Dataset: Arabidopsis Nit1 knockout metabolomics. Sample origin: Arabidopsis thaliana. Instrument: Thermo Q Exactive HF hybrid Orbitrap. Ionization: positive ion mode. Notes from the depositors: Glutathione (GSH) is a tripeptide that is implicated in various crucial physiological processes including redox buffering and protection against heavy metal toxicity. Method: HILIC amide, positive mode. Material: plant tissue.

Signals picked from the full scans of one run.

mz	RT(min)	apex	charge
344.1028	5.97	2.4e6	1
381.1120	5.97	1.6e6	-
221.0846	5.97	1.6e6	-
479.0796	5.98	3.5e6	1
496.1061	5.98	3.2e6	1
461.2388	5.99	1.8e6	1
448.2027	5.99	1.6e6	1
119.0527	6.00	1.8e6	-
418.1918	6.00	1.4e6	1
485.1660	6.01	7.1e6	1
483.1221	6.01	4.3e6	1
449.0688	6.01	3.8e6	1
189.0483	6.01	1.7e6	-
174.0374	6.01	1.5e6	-
351.1017	6.02	1.9e6	1
498.1698	6.02	1.8e6	1
377.1459	6.02	1.8e6	-
222.0799	6.02	1.6e6	1
635.2721	6.03	2.0e6	1
498.0931	6.03	1.7e6	1
328.0888	6.03	2.9e6	1
90.0915	6.03	2.7e6	-
287.1606	6.03	1.7e6	1
388.1244	6.03	1.7e6	1
84.0445	6.03	1.6e6	-
352.1607	6.04	2.2e6	1
118.0864	6.04	1.7e6	-
309.1007	6.04	1.3e6	1
342.1916	6.04	1.3e6	-
367.1693	6.05	3.2e6	1
502.1925	6.06	7.2e6	1
684.2509	6.06	1.4e6	1
530.2253	6.06	1.3e6	1
507.1480	6.06	2.8e6	1
141.0869	6.06	1.5e6	-
529.2037	6.06	1.2e6	-
325.1034	6.07	4.3e6	1
523.1220	6.07	2.9e6	1
543.2210	6.07	1.2e6	1
132.1021	6.09	2.0e6	-
360.1658	6.09	1.7e6	1
522.2915	6.09	1.6e6	1
160.1333	6.09	1.5e6	1
348.2750	6.09	1.4e6	1
335.1242	6.09	1.4e6	1
377.1688	6.09	1.3e6	-
148.0606	6.09	1.3e6	-
516.1806	6.09	1.2e6	1
527.2471	6.09	1.2e6	-
100.0758	6.09	7.9e6	-
60.0559	6.09	3.2e6	-
465.1875	6.09	2.2e6	1
568.2609	6.09	1.3e6	1
472.1611	6.12	4.8e6	1
170.0927	6.12	2.9e6	1
501.1873	6.12	1.4e6	-
323.1177	6.12	1.3e6	1
340.1430	6.12	1.3e6	-
490.2290	6.13	2.8e6	1
532.2509	6.13	1.4e6	1
333.1562	6.13	1.1e6	1
118.0976	6.14	1.4e6	-
502.1716	6.14	5.1e6	1
540.1276	6.14	1.2e6	1
561.2200	6.15	3.1e6	1
566.2454	6.15	2.0e6	1
471.1440	6.16	2.6e6	-
462.1403	6.16	2.5e6	1
533.2139	6.16	2.4e6	1
417.1331	6.16	1.5e6	-
497.0902	6.16	1.4e6	1
120.1021	6.17	3.6e6	1
200.0919	6.17	1.8e6	1
157.0974	6.17	1.2e6	-
270.1550	6.17	1.6e6	1
245.1320	6.18	3.1e6	-
315.1588	6.18	1.3e6	-
240.1015	6.19	8.0e6	1
234.0200	6.19	3.4e6	-
413.1028	6.19	1.3e6	-
159.1242	6.19	2.1e6	-
256.1393	6.19	1.2e6	-
422.1627	6.20	3.6e6	-
138.0224	6.21	1.2e6	-
395.1235	6.21	3.9e6	-
196.0842	6.21	3.7e6	-
192.7552	6.21	2.7e6	-
196.0939	6.21	2.6e6	-
196.0370	6.21	2.6e6	-
199.0716	6.21	2.4e6	-
218.0456	6.22	2.2e6	-
391.1595	6.23	5.6e6	-
196.0867	6.23	4.3e6	-
178.1264	6.23	3.5e6	-
65.1292	6.23	3.2e6	-
67.2054	6.23	2.8e6	-
781.2335	6.23	2.0e6	-
86.0603	6.24	1.3e6	-
67.2065	6.24	1.2e6	-
192.7519	6.24	4.8e6	-
199.4631	6.24	3.9e6	-
195.3125	6.25	5.4e6	-
196.8200	6.25	5.4e6	-
215.0867	6.25	3.6e6	-
389.0062	6.25	3.0e6	-
381.8348	6.25	3.0e6	-
393.2524	6.25	2.9e6	-
400.7489	6.25	2.7e6	-
87.0683	6.26	5.5e6	-
395.1123	6.26	5.5e6	-
98.0288	6.26	2.7e6	-
98.2790	6.26	2.1e6	-
310.1650	6.26	1.3e6	-
114.0915	6.27	6.9e6	-
196.8235	6.27	4.9e6	-
195.3088	6.27	4.9e6	-
98.0308	6.27	2.3e6	-
65.1303	6.27	1.9e6	-
146.5418	6.27	1.3e6	-
152.0377	6.27	5.1e6	-
98.2771	6.27	2.1e6	-
199.4607	6.28	5.0e6	-
196.0838	6.28	4.2e6	-
283.1325	6.28	2.6e6	-
384.1868	6.28	2.0e6	-
200.0636	6.28	1.8e6	-
192.7546	6.29	3.9e6	-
196.0171	6.31	3.0e6	-
196.0912	6.31	2.0e6	-
196.0411	6.33	2.2e6	-
196.0442	6.33	3.1e6	-
196.1103	6.33	1.9e6	-
508.1888	6.33	1.6e6	-
151.0789	6.34	6.0e6	-
487.1926	6.34	5.9e6	1
619.2769	6.35	7.5e6	1
814.3335	6.35	4.5e6	1
313.1320	6.35	3.6e6	-
168.0658	6.35	3.4e6	-
215.1505	6.35	2.6e6	-
507.1647	6.35	1.8e6	-
207.1380	6.36	5.7e6	1
150.0552	6.36	5.4e6	-
473.2024	6.36	5.1e6	1
506.2235	6.36	2.7e6	-
205.1007	6.36	2.1e6	-
118.0653	6.36	2.0e6	-
490.2289	6.36	2.0e6	-
668.2589	6.36	1.4e6	-
199.4635	6.36	1.3e6	-
85.0285	6.36	1.5e6	-
256.1393	6.37	9.8e6	1
239.1127	6.37	6.3e6	1
231.1341	6.37	3.2e6	-
145.0497	6.37	1.5e6	-
88.0758	6.38	9.6e6	-
436.2183	6.38	1.6e6	-
216.0858	6.38	4.9e6	-
158.0272	6.38	4.5e6	-
141.0006	6.38	1.8e6	-
132.1020	6.38	1.1e6	-
288.1081	6.39	3.9e6	1
146.0636	6.39	3.7e6	-
309.1575	6.39	2.4e6	2
483.1649	6.39	2.2e6	-
403.1178	6.39	2.0e6	-
358.1502	6.40	7.4e6	1
502.1717	6.40	3.3e6	1
76.0758	6.40	2.6e6	-
197.1730	6.40	1.8e6	-
207.0695	6.40	1.4e6	-
492.2086	6.41	4.6e6	1
150.1127	6.41	1.8e6	-
492.2445	6.42	5.6e6	1
429.0768	6.42	4.9e6	1
385.1071	6.42	2.1e6	1
158.0814	6.42	1.8e6	-
209.1538	6.42	1.7e6	-
195.1235	6.42	1.4e6	-
102.1279	6.42	1.4e6	-
290.1537	6.42	1.2e6	-
255.1126	6.43	2.3e6	-
231.1707	6.43	2.1e6	-
340.1608	6.43	5.3e6	1
76.0758	6.43	4.7e6	-
207.0658	6.43	3.2e6	1
548.1918	6.43	2.1e6	1
158.1178	6.43	1.2e6	-
100.0758	6.45	8.7e6	1
116.1072	6.45	1.6e6	-
162.0763	6.45	1.2e6	-
234.0200	6.46	9.1e6	-
76.0758	6.46	4.6e6	-
163.1330	6.46	2.1e6	-
443.1601	6.46	5.4e6	1
413.1029	6.46	4.8e6	-
608.1596	6.46	3.2e6	1
300.1657	6.46	1.9e6	1
333.1561	6.46	1.7e6	1
465.0969	6.46	1.7e6	-
638.2168	6.46	1.7e6	1
230.1866	6.46	1.5e6	-
116.0708	6.48	5.4e6	1
266.1026	6.48	1.4e6	1
341.1746	6.48	1.3e6	1
278.1239	6.48	3.0e6	1
218.0460	6.48	2.2e6	-
160.1334	6.48	2.1e6	1
359.2181	6.48	1.8e6	1
490.2290	6.49	8.0e6	1
146.1178	6.49	2.5e6	1
177.1059	6.50	5.2e6	1
146.0636	6.50	5.2e6	-
118.0864	6.50	3.2e6	-
518.2603	6.50	2.1e6	1
511.1585	6.50	1.3e6	1
495.1844	6.50	1.2e6	1
194.1544	6.51	1.2e6	-
181.0531	6.52	4.1e6	1
174.1127	6.52	5.3e6	1
483.1649	6.52	3.3e6	1
160.0970	6.52	2.0e6	1
190.1076	6.52	1.7e6	1
100.0758	6.53	7.2e6	-
285.1483	6.53	7.1e6	-
397.1728	6.53	2.5e6	-
548.1916	6.53	2.3e6	1
245.0594	6.53	2.2e6	-
391.0912	6.53	2.1e6	-
285.1232	6.53	2.1e6	1
196.0725	6.53	2.0e6	-
411.1880	6.53	1.9e6	-
442.2189	6.54	6.1e6	1
438.1975	6.54	5.3e6	1
441.1795	6.54	3.2e6	1
129.0660	6.54	3.1e6	-
130.0500	6.54	2.8e6	-
88.2817	6.54	2.4e6	-
249.0873	6.54	2.2e6	1
175.0392	6.54	2.0e6	-
147.0442	6.54	1.7e6	-
382.1611	6.54	1.6e6	1
88.2835	6.54	1.5e6	-
147.0765	6.54	1.4e6	-
356.1706	6.54	1.4e6	1
193.1260	6.54	1.3e6	-
91.0544	6.54	1.1e6	-
119.0493	6.54	1.1e6	-
330.1762	6.54	8.1e6	1
464.1687	6.54	4.3e6	1
151.0967	6.54	2.4e6	-
313.1501	6.54	1.9e6	1
700.2820	6.55	1.2e6	1
90.0915	6.57	9.0e6	-
494.1189	6.57	7.5e6	1
96.0809	6.57	4.2e6	1
184.1157	6.57	4.2e6	1
381.1404	6.57	4.1e6	1
138.1279	6.57	2.6e6	1
185.1235	6.57	2.4e6	-
136.1123	6.57	2.2e6	1
103.5383	6.57	1.6e6	-
164.1106	6.57	4.9e6	-
358.1501	6.57	4.4e6	1
234.0984	6.57	4.2e6	1
179.1069	6.57	2.8e6	1
180.0691	6.57	2.4e6	-
163.1120	6.57	1.3e6	1
100.0760	6.59	5.1e6	-
443.2982	6.60	6.5e6	1
524.1770	6.60	2.7e6	1
490.1927	6.60	2.0e6	1
492.2445	6.60	2.0e6	1
355.1182	6.60	1.5e6	1
402.1402	6.60	1.3e6	1
411.1866	6.60	1.1e6	1
235.1114	6.63	1.3e6	1
276.0984	6.63	1.1e6	-
145.1086	6.64	8.3e6	1
88.0758	6.64	7.1e6	-
176.0742	6.64	6.6e6	1
100.0758	6.64	6.2e6	-
213.0907	6.64	5.9e6	-
231.1342	6.64	3.9e6	1
161.0633	6.64	3.6e6	-
240.1014	6.64	3.1e6	-
196.0780	6.64	1.8e6	-
130.0864	6.64	1.5e6	-
148.0792	6.64	1.4e6	-
84.9114	6.64	1.3e6	-
132.0843	6.64	1.2e6	-
391.1208	6.64	1.2e6	-
373.1469	6.64	1.2e6	-
84.0809	6.64	1.2e6	-
352.1607	6.65	9.9e6	1
146.0602	6.65	8.1e6	1
191.0852	6.65	4.6e6	-
303.1455	6.65	3.4e6	1
471.1768	6.65	3.1e6	1
199.0635	6.65	2.3e6	-
84.0445	6.65	1.8e6	-
424.1821	6.65	1.6e6	-
374.1449	6.65	1.6e6	1
225.0760	6.65	1.4e6	-
554.1874	6.65	1.4e6	-
227.0918	6.65	1.2e6	-
85.0285	6.65	1.2e6	-
231.0503	6.65	1.1e6	-
130.0500	6.66	9.1e6	1
191.1432	6.66	6.5e6	-
240.0717	6.66	4.3e6	-
185.0447	6.66	4.0e6	-
335.0613	6.66	3.7e6	1
198.0973	6.66	2.7e6	-
560.2346	6.66	2.5e6	1
127.0391	6.66	1.2e6	-
256.1394	6.66	3.1e6	1
313.0856	6.66	2.1e6	-
239.1128	6.66	1.8e6	-
100.1121	6.66	1.7e6	-
454.2286	6.66	1.6e6	-
210.0612	6.66	1.4e6	-
543.2077	6.66	1.3e6	1
160.0606	6.67	7.9e6	-
240.1456	6.67	4.1e6	-
352.1030	6.67	4.1e6	1
217.1185	6.67	3.8e6	-
84.0447	6.67	3.8e6	-
209.0846	6.67	2.9e6	-
233.4503	6.67	2.1e6	-
224.9769	6.67	2.1e6	-
588.2652	6.67	2.0e6	1
397.1610	6.67	1.8e6	-
355.1506	6.67	1.8e6	-
242.1255	6.67	1.7e6	-
190.1076	6.67	1.7e6	-
170.1177	6.67	1.4e6	-
412.2181	6.67	1.3e6	-
284.1705	6.67	1.2e6	-
424.2115	6.68	9.9e6	1
230.1526	6.68	9.3e6	-
183.1494	6.68	6.7e6	1
265.1121	6.68	4.4e6	1
160.0758	6.68	1.9e6	-
293.1135	6.68	1.5e6	-
170.0813	6.68	1.4e6	-
111.0918	6.68	1.4e6	-
328.1969	6.68	1.3e6	-
234.0199	6.68	9.9e6	1
384.1770	6.68	7.4e6	1
400.2449	6.68	2.0e6	-
260.1904	6.68	1.3e6	-
464.2028	6.68	1.3e6	-
393.1427	6.69	7.6e6	1
321.0950	6.69	6.7e6	1
95.0605	6.69	3.2e6	-
292.1329	6.69	2.6e6	-
125.0711	6.70	9.1e6	1
74.0965	6.70	2.7e6	-
328.1871	6.70	8.1e6	1
144.0788	6.70	1.6e6	-
386.1815	6.71	3.6e6	1
146.1653	6.72	8.8e6	1
181.0376	6.72	6.2e6	-
88.0760	6.72	5.4e6	-
385.1071	6.72	1.2e6	-
112.8959	6.72	6.7e6	-
114.8928	6.72	1.8e6	-
129.1387	6.72	1.6e6	1
169.0740	6.73	6.2e6	1
188.0709	6.74	5.7e6	1
243.0534	6.74	2.5e6	1
103.0544	6.74	2.5e6	1
141.0005	6.74	1.4e6	-
281.0093	6.74	3.1e6	1
396.1507	6.74	1.5e6	1
417.0798	6.74	1.2e6	1
325.9598	6.75	4.5e6	1
409.9213	6.75	4.0e6	1
321.0951	6.75	3.6e6	1
118.0653	6.75	1.9e6	-
280.8189	6.75	1.5e6	-
380.2186	6.76	2.5e6	1
506.2061	6.76	1.3e6	1
418.1744	6.76	1.3e6	1
581.1639	6.77	5.1e6	1
560.2346	6.77	4.1e6	1
202.9180	6.77	1.8e6	-
619.1198	6.77	1.8e6	1
543.2079	6.77	1.4e6	1
100.0759	6.79	3.8e6	-
76.0758	6.79	1.8e6	-
240.0822	6.80	2.0e6	1
417.0353	6.80	1.2e6	1
137.0632	6.81	5.1e6	1
299.1163	6.81	4.3e6	1
163.0901	6.82	5.1e6	1
443.0954	6.83	2.1e6	1
123.9279	6.83	1.7e6	-
74.0965	6.83	1.5e6	-
